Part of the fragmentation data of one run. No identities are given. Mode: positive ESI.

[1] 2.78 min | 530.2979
Dominant:
274.1548 / 284.1391 / 302.1495 / 376.2226 / 399.2017 / 530.2962
Intermediate:
285.1415 / 303.1524 / 371.2071 / 372.2096 / 377.2253 / 400.2043 / 484.2906 / 512.2852
Minor:
275.1583 / 473.2740 / 513.2847

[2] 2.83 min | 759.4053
Dominant:
589.2981
Intermediate:
320.1601 / 344.1815 / 440.2501 / 588.3019 / 590.3007 / 759.4041
Minor:
263.1390 / 345.1846 / 497.2701 / 591.3023

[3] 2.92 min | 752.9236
Dominant:
340.1609 / 453.2446 / 635.3499 / 636.3307 / 638.3490 / 653.3610 / 654.3632
Intermediate:
316.1866 / 425.2502 / 454.2480 / 522.2653 / 537.3007 / 540.2762 / 545.7969 / 618.3223 / 620.3376 / 625.3657 / 635.8176 / 637.3342 / 639.3524 / 643.8574 / 751.3648

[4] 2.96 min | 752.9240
Dominant:
340.1610 / 453.2448 / 635.3495 / 636.3333 / 638.3492 / 653.3601 / 654.3622
Intermediate:
316.1856 / 425.2491 / 454.2478 / 522.2655 / 537.3002 / 540.2760 / 545.7970 / 546.2969 / 618.3243 / 620.3373 / 625.3651 / 635.8174 / 639.3527 / 644.3584 / 751.3630

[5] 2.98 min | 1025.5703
Dominant:
827.4290 / 1025.5663
Intermediate:
781.4594 / 782.4618 / 828.4318
Minor:
373.1712 / 583.3222 / 653.4004 / 829.4325

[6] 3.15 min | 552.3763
Dominant:
324.2275 / 342.2384 / 552.3742
Intermediate:
306.2163 / 308.1958 / 325.2303 / 343.2408 / 421.2793 / 439.2904 / 440.2928
Minor:
255.1699 / 263.1382 / 265.1530 / 296.2319 / 302.1502 / 310.2115 / 326.2067 / 360.1938 / 422.2839 / 441.3055 / 548.2678 / 550.2637

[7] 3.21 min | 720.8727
Dominant:
263.1393 / 286.1758 / 320.1606 / 326.1703 / 340.1858 / 421.2099 / 469.2281 / 470.2322 / 491.2498 / 496.3099 / 542.2740 / 542.7791 / 607.2968 / 645.2974 / 697.3752 / 698.3784 / 717.3753 / 718.3605
Intermediate:
360.1916 / 376.2222 / 454.2265 / 486.2385

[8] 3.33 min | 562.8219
Dominant:
342.1806 / 344.1814 / 455.2639
Intermediate:
261.1608 / 263.1388 / 284.1393 / 292.1660 / 310.2113 / 326.1701 / 345.1855 / 352.1629 / 358.2118 / 425.2172 / 427.2689 / 449.2168 / 454.2307 / 456.2679 / 472.2918 / 473.2927 / 486.2694 / 555.3293 / 560.3074

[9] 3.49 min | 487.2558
Dominant:
263.1388 / 273.1590 / 374.2061
Intermediate:
264.1415 / 272.1620 / 274.1635 / 295.2006 / 375.2090
Minor:
245.0892 / 257.1287 / 271.1422 / 283.1522 / 292.0961 / 336.1558 / 339.2051 / 342.1753 / 342.2375 / 372.2554 / 376.2173 / 449.2982 / 451.3086 / 485.3307

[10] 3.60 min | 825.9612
Dominant:
344.1813 / 707.4069 / 725.4179
Intermediate:
296.1962 / 331.1608 / 345.1850 / 395.2645 / 397.2423 / 430.2278 / 472.2394 / 496.3119 / 583.3222 / 584.3257 / 608.3398 / 626.3499 / 627.3495 / 682.3898 / 697.4225 / 707.8925 / 708.4061 / 726.4210 / 727.4222

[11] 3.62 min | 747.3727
Dominant:
261.1232 / 376.1862 / 469.2439
Intermediate:
262.1266 / 372.1909 / 377.1891 / 441.2489 / 470.2459 / 489.2696 / 604.3117 / 605.3146 / 632.3054 / 633.3099 / 743.4075
Minor:
279.1331 / 346.2123 / 442.2512 / 742.4082 / 744.4119

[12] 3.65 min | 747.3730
Dominant:
261.1232 / 376.1861 / 469.2435
Intermediate:
262.1266 / 279.1343 / 372.1914 / 377.1891 / 441.2488 / 470.2460 / 489.2697 / 604.3110 / 605.3150 / 632.3063 / 633.3091 / 743.4069 / 744.4113
Minor:
263.1378 / 346.2125 / 360.1917 / 374.2075 / 378.1906

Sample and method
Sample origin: Fungus (unidentified, possibly Aspergillus)
Setting: brine lake
